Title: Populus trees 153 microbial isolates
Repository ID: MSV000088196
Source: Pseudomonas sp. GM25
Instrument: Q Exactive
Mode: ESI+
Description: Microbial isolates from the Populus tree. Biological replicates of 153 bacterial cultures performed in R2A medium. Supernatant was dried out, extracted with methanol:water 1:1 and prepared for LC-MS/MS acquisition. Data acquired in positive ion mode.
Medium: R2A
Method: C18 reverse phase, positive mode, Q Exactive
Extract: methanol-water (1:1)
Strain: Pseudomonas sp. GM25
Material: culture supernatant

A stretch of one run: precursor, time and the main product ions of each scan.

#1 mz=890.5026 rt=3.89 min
     Mass  Int. (%)
  208.206        19
  209.210         1
  230.188        32
  231.192         2
  290.179         3
  312.161       100
  313.164         9

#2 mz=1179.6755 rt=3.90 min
     Mass  Int. (%)
  208.206        12
  221.822         1
  230.188        16
  290.178         3
  309.085         1
  312.161       100
  313.164         7
  489.226         1
  601.332         2
  648.320         1
 1023.613         1

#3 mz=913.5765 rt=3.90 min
     Mass  Int. (%)
  140.953         1
  140.959         1
  171.076         1
  208.206        18
  209.210         1
  230.188         3
  263.140         1
  290.179       100
  291.182        11
  297.313         1
  311.263         1
  312.161         7
  334.143         9
  335.145         2
  360.192         5
  364.259         1
  455.249         2
  471.839         1
  627.574         1
  641.033         1
  826.239         2

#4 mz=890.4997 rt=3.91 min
     Mass  Int. (%)
  208.206        21
  230.188        30
  231.192         3
  290.179         6
  312.161       100
  313.164         9

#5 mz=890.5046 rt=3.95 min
     Mass  Int. (%)
  208.206        21
  209.209         1
  230.188        32
  231.192         2
  290.179         4
  312.161       100
  313.164        10

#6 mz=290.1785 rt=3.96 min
     Mass  Int. (%)
  208.206        74
  209.209         7
  290.179       100

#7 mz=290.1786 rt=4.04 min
     Mass  Int. (%)
  206.191         2
  207.194         2
  208.206        75
  209.210         6
  290.179       100

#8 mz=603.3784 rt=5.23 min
     Mass  Int. (%)
  116.986        12
  123.042         2
  123.081         2
  134.997         5
  203.096         4
  209.078         3
  227.096        21
  245.106        17
  250.112         3
  263.117         4
  268.122         3
  269.107        11
  287.117        95
  288.120        10
  305.128       100
  306.131        10
  313.205         9
  328.144        14
  331.216         3
  373.227        11
  391.237         4
  415.236         3

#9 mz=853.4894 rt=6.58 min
     Mass  Int. (%)
  153.049         1
  411.223         1
  421.231         1
  437.237         1
  455.248        12
  456.252         1
  607.367         1
  633.310         1
  635.365         1
  653.374         1
  720.453         7
  721.456         2
  725.372         1
  748.447         5
  749.450         1
  766.461         4
  767.464         1
  791.488         2
  809.459         1
  835.479        10
  836.479         3
  853.490       100

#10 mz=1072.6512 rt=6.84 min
     Mass  Int. (%)
  147.077        13
  189.087         7
  256.228        15
  284.222        58
  312.156        10
  330.167         7
  399.249        31
  456.272        18
  472.301        13
  482.287        96
  483.290        15
  500.297        49
  501.299         8
  569.356         8
  585.387         7
  595.326         7
  595.371       100
  596.374        16
  613.382        27
  614.385        10
  664.393         7
  726.465        10

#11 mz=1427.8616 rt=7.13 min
     Mass  Int. (%)
  242.150         7
  284.222        25
  329.182        10
  355.235         8
  399.249        18
  442.266        11
  456.271         9
  482.286        56
  500.297        40
  510.329         6
  569.355         8
  585.387         7
  595.371       100
  596.374        15
  613.382        56
  682.403         6
  702.403         6
  708.456         7
  726.465        21
  727.464         6
  795.489        19
  813.497         7

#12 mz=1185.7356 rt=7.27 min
     Mass  Int. (%)
  189.087         5
  242.150         5
  256.227        13
  260.161         4
  284.222        41
  312.155         6
  399.250        19
  456.271        10
  472.302         8
  482.287        70
  483.291        10
  500.297        40
  512.272         4
  567.377         4
  569.355         6
  585.385         6
  595.371       100
  596.374        19
  613.382        30
  614.385         7
  726.464        11
  795.486         6

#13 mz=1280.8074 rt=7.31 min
     Mass  Int. (%)
  189.087         9
  242.150        12
  256.227        16
  284.222        56
  294.145         7
  311.171         6
  312.155         9
  355.233        17
  399.249        28
  424.255        13
  454.290        10
  456.271        16
  472.302        13
  482.287        93
  483.290         8
  486.328         6
  500.297        49
  569.355         8
  595.370       100
  596.374        13
  613.382        26
  726.465        10

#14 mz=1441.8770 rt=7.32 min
     Mass  Int. (%)
  242.150         9
  256.227         9
  284.222        26
  312.155         7
  329.182        10
  355.235         8
  399.249        15
  442.266        11
  456.271        10
  472.302         7
  482.287        59
  500.297        44
  555.351         8
  569.355         8
  585.386         7
  595.371       100
  596.374        11
  613.381        54
  614.385         9
  726.465        30
  795.487        20
  813.499         8

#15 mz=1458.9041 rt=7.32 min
     Mass  Int. (%)
  242.150         8
  284.222        20
  329.182         7
  355.234         7
  399.249         9
  442.267         9
  482.285        38
  500.297        30
  516.304         8
  555.351        11
  585.384         9
  595.372       100
  596.373        14
  613.381        63
  614.386         7
  726.467        27
  795.486        22
  796.491         6
  813.495         9
  908.570        12
 1068.232         7
 1167.720        14

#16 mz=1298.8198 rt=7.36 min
     Mass  Int. (%)
  242.150         6
  256.227         9
  284.222        28
  329.182        12
  355.234         5
  399.249        14
  442.266         7
  456.271         8
  472.302         5
  482.286        54
  483.290         7
  500.297        38
  512.271         5
  569.354         7
  585.385         7
  595.371       100
  596.374        16
  613.381        41
  614.384         6
  708.455         5
  726.465        17
  795.486        14

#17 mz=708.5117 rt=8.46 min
     Mass  Int. (%)
  101.060         2
  109.101         2
  122.034         1
  123.042         2
  123.080         4
  125.060         1
  197.079         1
  263.211         1
  314.663         1
  383.140         1
  439.203         7
  495.266        71
  496.270        14
  551.329       100
  552.333        25
  567.197         1
  590.430         1
  607.392        60
  608.396        17
  663.455        14
  664.459         6
  687.142         1

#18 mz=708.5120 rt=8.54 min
     Mass  Int. (%)
  123.080         1
  439.203         6
  495.266        70
  496.270        13
  551.329       100
  552.333        23
  607.392        65
  608.395        19
  663.455        17
  664.457         5

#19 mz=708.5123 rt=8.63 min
     Mass  Int. (%)
  123.081         2
  439.203         5
  495.266        65
  496.270        11
  551.329       100
  552.332        24
  607.392        60
  608.395        16
  663.454        14
  664.458         5

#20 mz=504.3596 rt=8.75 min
     Mass  Int. (%)
  101.060         3
  109.065         1
  111.081         2
  113.060         3
  121.101         1
  123.080         5
  137.096         2
  139.075         2
  169.086         2
  171.033         1
  235.053         1
  290.959         1
  291.115         8
  347.178       100
  348.181        16
  403.240        52
  404.243        12
  459.303        14
  460.307         2
  479.538         1
